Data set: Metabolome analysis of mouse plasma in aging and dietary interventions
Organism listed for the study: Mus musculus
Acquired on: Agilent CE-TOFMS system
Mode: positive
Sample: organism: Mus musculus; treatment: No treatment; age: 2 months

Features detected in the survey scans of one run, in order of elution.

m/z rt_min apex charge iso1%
64.019 38.85 2.9e3 - -
83.150 38.85 2.5e3 - -
67.304 38.87 2.7e3 - -
197.229 38.87 2.3e3 - -
267.229 38.88 2.6e3 - -
64.868 38.88 2.2e3 - -
129.033 38.89 6.7e3 - -
161.054 38.89 2.9e3 - -
66.587 38.90 4.6e3 - -
457.345 38.91 3.1e3 1 24
67.281 38.91 2.7e3 - -
164.985 38.91 2.4e3 - -
425.220 38.93 6.6e3 - -
107.069 38.93 3.9e3 - -
66.024 38.94 8.7e3 - -
64.016 38.94 2.9e3 - -
116.991 38.95 5.9e3 - -
135.026 38.96 3.9e3 - -
107.073 38.96 3.7e3 - -
457.291 38.97 2.4e3 - -
251.074 38.98 2.3e3 - -
87.080 38.99 2.6e3 - -
66.315 39.00 6.7e3 - -
66.437 39.00 5.5e3 - -
457.335 39.01 3.0e3 - -
182.038 39.01 2.8e3 - -
457.280 39.01 2.3e3 - -
182.033 39.04 3.0e3 - -
64.984 39.04 2.6e3 - -
67.323 39.04 2.5e3 - -
87.077 39.04 2.3e3 - -
165.059 39.06 6.0e3 - -
66.535 39.08 5.0e3 - -
64.019 39.08 2.8e3 - -
267.229 39.10 2.4e3 - -
251.079 39.10 2.4e3 - -
157.017 39.10 2.3e3 - -
197.224 39.11 2.6e3 - -
68.998 39.13 5.8e3 - -
157.012 39.13 2.2e3 - -
297.245 39.14 2.7e3 - -
457.346 39.15 3.3e3 - -
64.803 39.15 2.2e3 - -
165.063 39.16 6.1e3 - -
135.028 39.16 3.9e3 - -
66.230 39.17 8.3e3 - -
251.074 39.17 2.4e3 - -
153.035 39.18 6.5e3 - -
116.997 39.18 4.9e3 - -
68.072 39.18 2.4e3 - -
66.319 39.19 6.7e3 - -
369.302 39.19 4.6e3 - -
84.961 39.20 2.9e3 - -
67.352 39.20 2.5e3 - -
66.625 39.21 4.7e3 - -
197.229 39.23 2.3e3 - -
67.257 39.25 2.8e3 - -
68.021 39.27 4.2e3 - -
107.073 39.27 3.8e3 - -
251.074 39.27 2.6e3 - -
457.353 39.29 3.1e3 - -
267.228 39.29 2.6e3 - -
165.015 39.30 2.6e3 - -
97.203 39.30 2.5e3 - -
84.963 39.30 2.4e3 - -
66.616 39.31 4.2e3 - -
64.998 39.31 2.7e3 - -
116.996 39.33 4.9e3 - -
64.951 39.33 2.3e3 - -
67.389 39.34 2.3e3 - -
83.149 39.36 2.6e3 - -
267.234 39.36 2.3e3 - -
87.081 39.37 2.7e3 - -
65.986 39.39 9.0e3 - -
66.549 39.39 4.8e3 - -
182.033 39.40 3.2e3 - -
135.028 39.41 3.1e3 - -
93.024 39.43 6.3e3 - -
101.009 39.43 2.5e3 - -
153.035 39.44 6.5e3 - -
84.959 39.44 3.0e3 - -
68.019 39.45 4.2e3 - -
84.073 39.45 2.3e3 - -
66.983 39.46 3.3e3 - -
153.031 39.47 7.1e3 - -
116.991 39.47 6.9e3 - -
66.390 39.47 5.9e3 - -
64.017 39.47 3.0e3 - -
134.039 39.47 2.8e3 - -
195.027 39.47 2.4e3 - -
165.063 39.48 6.4e3 - -
66.277 39.49 7.8e3 - -
87.077 39.51 2.4e3 - -
195.028 39.51 2.3e3 - -
129.029 39.53 7.5e3 - -
66.427 39.54 5.8e3 - -
107.069 39.54 3.6e3 - -
67.026 39.55 3.1e3 - -
197.224 39.55 2.3e3 - -
67.162 39.56 3.5e3 - -
66.250 39.57 8.1e3 - -
69.000 39.57 4.9e3 - -
97.212 39.57 2.3e3 - -
153.035 39.59 6.0e3 - -
107.073 39.59 3.7e3 - -
165.014 39.60 2.5e3 - -
87.081 39.63 2.5e3 - -
51.105 39.63 2.4e3 - -
74.136 39.63 2.2e3 - -
66.709 39.64 4.2e3 - -
67.257 39.64 2.8e3 - -
83.149 39.65 2.6e3 - -
425.213 39.67 6.7e3 - -
66.390 39.67 6.1e3 - -
64.016 39.67 2.6e3 - -
66.842 39.68 3.8e3 - -
68.072 39.70 2.5e3 - -
425.220 39.71 6.8e3 - -
67.171 39.71 3.3e3 - -
64.020 39.71 3.1e3 - -
68.021 39.73 3.8e3 - -
122.059 39.74 2.5e3 - -
162.996 39.75 4.1e3 - -
97.172 39.75 3.7e3 - -
64.984 39.75 2.7e3 - -
66.277 39.79 7.3e3 - -
130.051 39.80 4.3e3 - -
67.437 39.80 2.4e3 - -
161.059 39.83 3.0e3 - -
64.980 39.83 2.6e3 - -
84.077 39.83 2.4e3 - -
66.390 39.84 6.0e3 - -
297.245 39.85 2.5e3 - -
67.361 39.87 2.6e3 - -
66.427 39.88 6.0e3 - -
67.026 39.88 3.3e3 - -
297.239 39.88 2.7e3 - -
66.615 39.89 4.5e3 - -
135.024 39.90 3.1e3 - -
129.029 39.91 6.8e3 - -
66.644 39.91 4.4e3 - -
68.017 39.91 4.2e3 - -
165.015 39.91 2.3e3 - -
66.503 39.93 5.3e3 - -
267.235 39.93 2.2e3 - -
267.228 39.94 2.3e3 - -
107.069 39.95 4.1e3 - -
117.010 39.95 2.5e3 - -
116.986 39.97 4.4e3 - -
153.031 39.98 6.8e3 - -
66.380 39.98 6.0e3 - -
251.073 39.98 2.6e3 - -
297.239 39.99 2.6e3 - -
51.105 39.99 2.4e3 - -
66.211 40.00 8.4e3 - -
425.213 40.00 6.1e3 - -
66.413 40.00 5.6e3 - -
101.009 40.00 2.2e3 - -
66.277 40.01 7.3e3 - -
97.171 40.01 3.8e3 - -
161.055 40.01 2.8e3 - -
67.522 40.03 2.3e3 - -
66.775 40.04 3.7e3 - -
67.167 40.07 3.4e3 - -
66.827 40.08 3.7e3 - -
67.550 40.08 2.2e3 - -
64.946 40.08 2.2e3 - -
135.028 40.11 3.1e3 - -
67.257 40.11 2.8e3 - -
331.024 40.13 3.2e3 - -
67.593 40.13 2.2e3 - -
64.020 40.14 2.7e3 - -
165.015 40.15 2.2e3 - -
65.996 40.16 9.0e3 - -
135.024 40.16 3.2e3 - -
66.550 40.17 4.9e3 - -
68.023 40.17 4.1e3 - -
66.738 40.17 4.0e3 - -
153.035 40.19 6.0e3 - -
197.229 40.19 2.2e3 - -
67.531 40.20 2.3e3 - -
129.029 40.21 6.4e3 - -
66.578 40.23 4.7e3 - -
369.302 40.23 4.7e3 - -
251.067 40.23 2.8e3 - -
385.291 40.24 2.8e3 - -
197.224 40.24 2.3e3 - -
313.016 40.25 4.7e3 1 17
251.018 40.25 3.4e3 - -
233.006 40.27 5.8e3 - -
331.024 40.27 4.2e3 - -
67.673 40.27 2.2e3 - -
66.559 40.28 4.9e3 - -
297.245 40.28 2.4e3 - -
75.045 40.28 2.3e3 - -
66.024 40.29 8.6e3 - -
116.986 40.29 4.6e3 - -
385.298 40.30 2.3e3 - -
67.294 40.31 2.7e3 - -
64.951 40.34 2.2e3 - -
425.220 40.35 6.0e3 - -
66.832 40.35 3.7e3 - -
251.073 40.36 2.7e3 - -
66.343 40.38 6.4e3 - -
153.035 40.38 6.2e3 - -
66.371 40.39 6.2e3 - -
135.028 40.39 3.3e3 - -
68.072 40.39 2.5e3 - -
66.230 40.45 8.2e3 - -
66.503 40.45 5.1e3 - -
101.009 40.45 2.2e3 - -
153.031 40.48 6.9e3 - -
297.246 40.48 2.6e3 - -
83.149 40.48 2.6e3 - -
67.494 40.49 2.2e3 - -
65.968 40.50 9.1e3 - -
129.033 40.50 6.6e3 - -
116.986 40.54 4.9e3 - -
68.019 40.54 4.3e3 - -
107.069 40.54 3.8e3 - -
117.010 40.54 2.8e3 - -
267.228 40.54 2.4e3 - -
135.024 40.55 3.3e3 - -
165.015 40.56 2.4e3 - -
64.975 40.57 2.6e3 - -
165.008 40.57 2.2e3 - -
93.020 40.58 6.2e3 - -
107.073 40.59 3.2e3 - -
97.202 40.59 2.7e3 - -
64.896 40.59 2.5e3 - -
68.023 40.60 3.8e3 - -
51.106 40.60 2.3e3 - -
66.997 40.61 3.2e3 - -
297.239 40.61 2.9e3 - -
66.455 40.63 5.7e3 - -
87.081 40.63 2.6e3 - -
153.031 40.64 6.8e3 - -
66.324 40.64 6.7e3 - -
135.028 40.64 3.0e3 - -
182.038 40.65 3.2e3 - -
129.029 40.67 7.0e3 - -
66.568 40.67 4.7e3 - -
107.069 40.69 3.6e3 - -
75.046 40.71 2.6e3 - -
66.964 40.73 3.3e3 - -
67.593 40.73 2.3e3 - -
165.063 40.74 6.5e3 - -
66.507 40.75 5.2e3 - -
425.220 40.76 7.0e3 - -
107.073 40.76 3.5e3 - -
164.985 40.76 2.3e3 - -
51.106 40.77 2.2e3 - -
66.747 40.79 3.8e3 - -
66.230 40.80 8.4e3 - -
182.033 40.80 3.2e3 - -
107.069 40.83 4.1e3 - -
97.216 40.83 2.5e3 - -
135.028 40.84 3.6e3 - -
137.032 40.84 2.2e3 - -
129.033 40.85 7.5e3 - -
68.024 40.87 4.1e3 - -
64.017 40.87 3.1e3 - -
67.380 40.87 2.4e3 - -
97.203 40.87 2.3e3 - -
161.054 40.90 2.6e3 - -
116.986 40.91 4.7e3 - -
66.823 40.91 3.7e3 - -
377.323 40.91 2.9e3 - -
66.889 40.93 3.3e3 - -
64.961 40.93 2.3e3 - -
93.020 40.94 6.6e3 - -
66.639 40.94 4.5e3 - -
195.027 40.95 2.2e3 - -
175.024 40.99 5.2e3 - -
101.009 40.99 2.2e3 - -
153.035 41.00 5.8e3 - -
193.036 41.00 4.7e3 - -
107.073 41.00 3.4e3 - -
263.004 41.00 3.3e3 - -
182.033 41.00 2.9e3 - -
215.019 41.01 7.5e3 - -
66.728 41.01 4.2e3 - -
66.465 41.03 5.4e3 - -
297.245 41.03 2.7e3 - -
197.225 41.03 2.4e3 - -
107.069 41.05 4.1e3 - -
75.045 41.07 2.4e3 - -
64.020 41.08 3.0e3 - -
129.029 41.11 6.6e3 - -
183.211 41.11 2.5e3 - -
135.024 41.14 3.4e3 - -
182.038 41.15 2.7e3 - -
67.531 41.16 2.3e3 - -
66.230 41.17 8.3e3 - -
267.229 41.17 2.5e3 - -
161.059 41.18 2.7e3 - -
51.105 41.19 2.3e3 - -
67.389 41.20 2.7e3 - -
66.024 41.23 8.9e3 - -
67.026 41.23 3.5e3 - -
67.285 41.23 2.8e3 - -
129.033 41.24 6.7e3 - -
425.213 41.25 7.4e3 - -
297.245 41.25 2.6e3 - -
66.738 41.26 4.0e3 - -
64.980 41.27 2.6e3 - -
66.206 41.28 9.0e3 - -
195.027 41.29 2.6e3 - -
164.985 41.29 2.2e3 - -
161.054 41.33 2.8e3 - -
297.239 41.33 2.7e3 - -
67.484 41.37 2.3e3 - -
251.080 41.38 2.7e3 - -
297.245 41.38 2.5e3 - -
182.033 41.39 2.9e3 - -
68.072 41.39 2.5e3 - -
97.171 41.44 7.4e3 - -
161.054 41.44 2.9e3 - -
83.149 41.44 2.9e3 - -
97.216 41.45 2.6e3 - -
165.015 41.45 2.6e3 - -
66.587 41.46 4.8e3 - -
68.019 41.48 4.2e3 - -
67.026 41.49 3.1e3 - -
182.033 41.49 3.1e3 - -
297.239 41.50 2.9e3 - -
129.033 41.55 7.0e3 - -
107.069 41.55 4.0e3 - -
68.071 41.58 2.6e3 - -
161.059 41.58 2.5e3 - -
267.229 41.60 2.5e3 - -
107.073 41.61 3.3e3 - -
66.427 41.63 5.6e3 - -
153.031 41.64 7.3e3 - -
116.996 41.64 5.7e3 - -
64.980 41.64 2.6e3 - -
153.035 41.65 7.2e3 - -
68.020 41.65 3.5e3 - -
111.991 41.65 2.5e3 - -
66.319 41.66 6.7e3 - -
107.069 41.67 3.3e3 - -
66.709 41.69 4.2e3 - -
67.456 41.69 2.3e3 - -
179.029 41.74 3.3e3 - -
182.033 41.74 3.1e3 - -
164.985 41.74 2.3e3 - -
267.235 41.74 2.2e3 - -
107.073 41.75 4.0e3 - -
66.766 41.75 4.0e3 - -
84.961 41.75 3.0e3 - -
165.015 41.76 2.3e3 - -
425.213 41.77 6.7e3 - -
67.219 41.77 2.9e3 - -
182.038 41.77 2.9e3 - -
101.009 41.78 2.5e3 - -
66.742 41.79 4.0e3 - -
66.738 41.80 4.0e3 - -
297.246 41.80 2.6e3 - -
107.069 41.83 3.9e3 - -
67.200 41.83 3.0e3 - -
129.029 41.85 7.8e3 - -
66.404 41.86 5.9e3 - -
83.149 41.87 2.6e3 - -
67.398 41.87 2.4e3 - -
161.059 41.88 2.9e3 - -
64.016 41.89 3.1e3 - -
153.035 41.91 6.5e3 - -
